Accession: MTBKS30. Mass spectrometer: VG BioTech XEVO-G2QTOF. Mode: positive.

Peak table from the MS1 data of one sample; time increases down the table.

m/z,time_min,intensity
250.253,10.92,1.2e2
226.182,10.93,3.8e2
110.020,10.93,3.6e2
658.503,10.93,2.1e2
680.448,10.93,2.1e2
399.253,10.93,1.4e2
570.456,10.94,3.5e2
548.360,10.94,2.2e2
614.470,10.94,2.1e2
109.101,10.94,2.1e2
279.153,10.94,1.9e2
153.140,10.94,1.8e2
634.417,10.94,1.7e2
151.096,10.94,1.7e2
254.157,10.94,1.6e2
89.505,10.94,1.6e2
181.122,10.95,4.2e2
354.409,10.95,2.6e2
617.418,10.95,2.0e2
317.217,10.95,2.0e2
237.220,10.95,1.8e2
383.256,10.95,1.6e2
100.074,10.95,1.4e2
599.405,10.96,3.5e2
449.109,10.96,2.4e2
699.409,10.96,2.1e2
411.221,10.96,1.9e2
746.568,10.96,1.8e2
167.107,10.96,1.8e2
111.118,10.96,1.7e2
170.099,10.96,1.6e2
195.119,10.96,1.4e2
280.235,10.96,1.2e2
249.254,10.97,4.0e2
279.088,10.97,2.6e2
268.084,10.97,2.5e2
723.458,10.97,2.5e2
636.420,10.97,2.3e2
811.509,10.97,1.5e2
236.144,10.97,1.4e2
125.093,10.97,1.4e2
241.222,10.97,1.2e2
255.232,10.98,4.2e2
371.251,10.98,2.4e2
460.316,10.98,2.2e2
658.510,10.98,2.2e2
482.389,10.98,2.1e2
182.982,10.98,1.7e2
199.173,10.98,1.6e2
207.165,10.98,1.3e2
239.152,10.98,1.3e2
170.093,11.01,1.8e2
153.129,11.03,3.9e2
295.226,11.03,2.5e2
207.161,11.03,2.5e2
268.079,11.03,1.9e2
279.098,11.03,1.5e2
191.963,11.03,1.3e2
235.131,11.03,1.1e2
279.230,11.04,3.7e2
377.320,11.04,3.5e2
563.190,11.04,2.9e2
199.169,11.04,1.9e2
88.074,11.04,1.4e2
151.093,11.04,1.1e2
293.212,11.06,2.5e2
391.280,11.06,2.3e2
353.205,11.06,2.0e2
289.137,11.06,1.7e2
611.328,11.07,4.0e2
207.155,11.07,3.6e2
354.405,11.07,3.5e2
136.020,11.07,2.4e2
187.125,11.07,2.3e2
284.331,11.07,1.8e2
590.386,11.07,1.7e2
565.146,11.07,1.7e2
158.154,11.09,1.7e2
591.396,11.10,2.3e2
611.304,11.10,2.0e2
335.193,11.10,1.9e2
231.101,11.10,1.6e2
549.170,11.10,1.5e2
511.259,11.14,1.6e2
202.183,11.14,1.4e2
130.158,11.15,4.2e2
235.180,11.15,4.0e2
182.186,11.15,1.9e2
241.159,11.15,1.7e2
354.399,11.16,2.5e2
195.122,11.16,2.0e2
279.160,11.16,1.8e2
184.138,11.16,1.6e2
184.985,11.16,1.5e2
351.189,11.16,1.3e2
869.562,11.16,1.3e2
130.122,11.16,1.2e2
142.096,11.17,2.7e2
279.236,11.17,2.5e2
114.091,11.17,1.7e2
235.135,11.18,1.9e2
191.958,11.18,1.9e2
200.127,11.18,1.8e2
737.480,11.19,1.5e2
693.457,11.19,1.4e2
210.151,11.19,1.1e2
200.167,11.21,2.9e2
198.148,11.21,2.7e2
391.287,11.21,2.3e2
182.192,11.21,2.0e2
672.531,11.21,1.8e2
628.495,11.21,1.3e2
153.136,11.22,3.5e2
649.416,11.22,2.1e2
142.094,11.22,1.7e2
100.076,11.22,1.5e2
103.956,11.22,1.4e2
102.088,11.22,1.3e2
153.139,11.23,3.1e2
289.142,11.23,3.0e2
584.478,11.23,2.5e2
270.283,11.23,2.3e2
267.264,11.23,1.7e2
251.186,11.24,2.6e2
140.106,11.24,2.3e2
399.187,11.24,2.3e2
517.352,11.24,2.0e2
293.208,11.24,1.9e2
496.428,11.24,1.7e2
284.912,11.24,1.2e2
158.119,11.27,4.0e2
236.143,11.27,2.8e2
290.144,11.27,1.4e2
245.120,11.28,3.6e2
282.221,11.28,1.5e2
355.411,11.28,1.4e2
186.979,11.28,1.2e2
198.152,11.30,2.1e2
429.301,11.30,2.0e2
547.357,11.30,1.3e2
111.019,11.31,3.6e2
124.084,11.31,2.9e2
351.197,11.31,2.7e2
565.143,11.31,2.7e2
279.097,11.31,2.4e2
781.507,11.31,1.8e2
153.126,11.31,1.2e2
202.175,11.32,3.1e2
142.098,11.32,2.6e2
349.174,11.32,1.8e2
593.286,11.32,1.4e2
825.528,11.32,1.2e2
347.181,11.32,1.1e2
200.128,11.33,3.6e2
212.163,11.33,1.9e2
102.074,11.33,1.5e2
283.263,11.33,1.5e2
369.206,11.33,1.3e2
235.134,11.35,2.4e2
187.126,11.35,2.3e2
129.065,11.35,1.8e2
143.127,11.36,4.3e2
254.151,11.36,4.1e2
525.224,11.36,2.1e2
525.238,11.36,1.5e2
103.955,11.36,1.5e2
70.064,11.36,1.4e2
526.230,11.36,1.4e2
277.101,11.36,1.3e2
409.179,11.36,1.3e2
569.367,11.36,1.2e2
236.968,11.36,1.2e2
200.164,11.37,4.3e2
289.138,11.37,4.1e2
565.151,11.37,3.4e2
234.962,11.37,2.3e2
363.153,11.37,1.5e2
279.227,11.37,1.4e2
281.244,11.37,1.4e2
150.931,11.37,1.2e2
593.265,11.37,1.1e2
202.181,11.40,3.8e2
391.281,11.40,2.8e2
610.183,11.40,2.0e2
102.092,11.40,1.7e2
415.189,11.40,1.5e2
88.074,11.40,1.2e2
207.154,11.42,1.8e2
399.283,11.42,1.3e2
233.077,11.43,3.3e2
191.961,11.43,1.8e2
236.963,11.44,2.1e2
632.114,11.44,1.8e2
231.101,11.44,1.5e2
367.188,11.45,2.4e2
363.149,11.45,1.8e2
326.384,11.45,1.5e2
251.189,11.46,1.8e2
375.213,11.46,1.6e2
151.097,11.46,1.5e2
